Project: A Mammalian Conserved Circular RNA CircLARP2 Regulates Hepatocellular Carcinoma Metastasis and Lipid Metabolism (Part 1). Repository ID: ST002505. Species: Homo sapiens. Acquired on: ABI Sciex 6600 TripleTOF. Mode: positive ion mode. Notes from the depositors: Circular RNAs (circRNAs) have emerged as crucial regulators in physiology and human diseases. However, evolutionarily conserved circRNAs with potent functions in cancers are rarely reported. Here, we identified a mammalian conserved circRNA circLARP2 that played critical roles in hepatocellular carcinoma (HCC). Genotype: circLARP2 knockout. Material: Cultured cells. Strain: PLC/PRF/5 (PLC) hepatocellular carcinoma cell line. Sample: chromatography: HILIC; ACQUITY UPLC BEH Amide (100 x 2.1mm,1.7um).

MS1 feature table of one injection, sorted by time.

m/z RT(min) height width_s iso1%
258.106 9.19 3.0e3 4 -
296.115 9.19 2.9e3 4 -
157.060 9.21 5.5e3 46 6
222.029 9.21 2.8e3 4 -
124.086 9.21 5.2e3 59 -
298.098 9.21 4.9e3 2 -
355.153 9.22 6.5e3 20 23
264.049 9.22 2.6e3 4 -
263.053 9.22 4.2e3 2 -
111.092 9.22 3.1e3 1 -
83.059 9.22 2.5e3 7 -
223.073 9.23 3.2e3 12 -
296.115 9.23 2.6e3 24 -
447.242 9.24 2.4e3 3 -
400.145 9.25 1.3e4 10 -
250.095 9.25 1.1e4 2 13
343.644 9.25 5.4e3 4 -
437.905 9.25 4.6e3 6 -
349.239 9.25 3.0e3 2 -
368.144 9.26 5.0e3 2 -
176.121 9.26 6.9e3 15 -
343.649 9.26 5.7e3 5 -
189.178 9.27 3.3e3 11 -
242.643 9.27 2.8e3 10 -
309.164 9.28 2.9e3 10 19
264.052 9.28 2.4e3 2 -
303.184 9.28 2.3e3 11 -
401.143 9.28 5.8e3 17 -
157.078 9.29 2.9e3 13 -
111.055 9.29 2.8e3 5 -
359.186 9.30 8.4e3 20 -
242.640 9.30 2.5e3 4 -
343.146 9.30 1.3e4 2 -
166.063 9.30 3.3e3 18 -
428.036 9.30 2.5e3 6 -
348.067 9.30 2.3e3 18 -
186.077 9.30 7.2e3 19 -
298.095 9.31 5.9e3 16 22
686.280 9.31 4.2e3 18 56
222.030 9.31 2.9e3 4 -
401.137 9.32 4.5e3 3 -
296.111 9.33 2.5e3 4 -
298.185 9.34 6.1e3 18 -
437.901 9.34 3.1e3 2 -
158.165 9.34 2.8e3 27 -
263.050 9.34 4.5e3 6 -
349.242 9.34 3.4e3 7 -
343.643 9.35 3.9e3 1 12
147.111 9.35 3.9e3 4 -
264.052 9.35 2.6e3 5 -
116.070 9.36 4.1e3 21 -
389.123 9.36 2.6e3 4 -
249.054 9.38 2.4e3 5 -
400.145 9.38 1.3e4 17 -
222.028 9.38 3.4e3 12 -
263.048 9.39 3.9e3 4 -
264.047 9.39 2.5e3 2 -
343.643 9.40 3.6e3 4 -
146.982 9.40 2.7e3 5 -
203.149 9.41 4.5e3 18 -
147.113 9.41 3.2e3 2 -
405.008 9.42 2.3e3 9 -
304.181 9.42 2.3e3 1 -
428.031 9.42 2.4e3 6 -
123.054 9.43 2.8e3 32 -
437.907 9.45 2.9e3 2 -
192.031 9.45 2.5e3 10 -
223.075 9.46 2.6e3 4 -
303.182 9.46 2.4e3 3 -
349.243 9.46 3.1e3 14 -
158.091 9.46 3.1e3 21 -
205.085 9.46 3.5e3 17 -
149.022 9.47 3.9e3 7 -
685.277 9.48 9.6e3 11 38
368.142 9.48 3.5e3 4 -
326.011 9.48 2.6e3 16 -
183.510 9.48 2.5e3 3 11
72.080 9.49 1.1e4 36 -
147.113 9.49 3.3e3 14 13
338.340 9.49 2.6e3 7 -
110.070 9.49 2.1e4 64 -
188.175 9.49 1.8e4 58 14
206.054 9.49 1.5e4 12 -
176.121 9.50 6.6e3 22 -
157.060 9.50 4.5e3 12 10
218.187 9.51 2.9e3 7 -
111.055 9.52 2.5e3 18 -
258.110 9.52 2.7e3 3 14
205.083 9.52 2.4e3 7 -
401.142 9.53 4.3e3 14 -
355.152 9.53 7.0e3 15 -
249.054 9.54 2.7e3 5 -
428.038 9.54 2.4e3 3 -
171.149 9.55 4.3e3 31 -
242.642 9.55 2.9e3 11 -
146.028 9.55 2.3e3 2 -
427.096 9.56 2.7e3 5 -
298.097 9.57 4.3e3 9 -
258.108 9.57 2.7e3 7 -
368.142 9.57 2.4e3 5 -
98.984 9.57 2.6e3 7 -
171.148 9.58 2.8e3 7 -
622.025 9.70 3.9e3 26 16
111.091 9.76 3.6e3 47 -
279.158 10.36 2.8e3 107 -
217.106 10.42 2.6e3 36 -
274.273 10.51 8.7e3 61 22
310.309 10.57 3.2e3 30 -
321.313 11.08 2.5e3 57 26
310.311 11.80 3.5e3 2 -
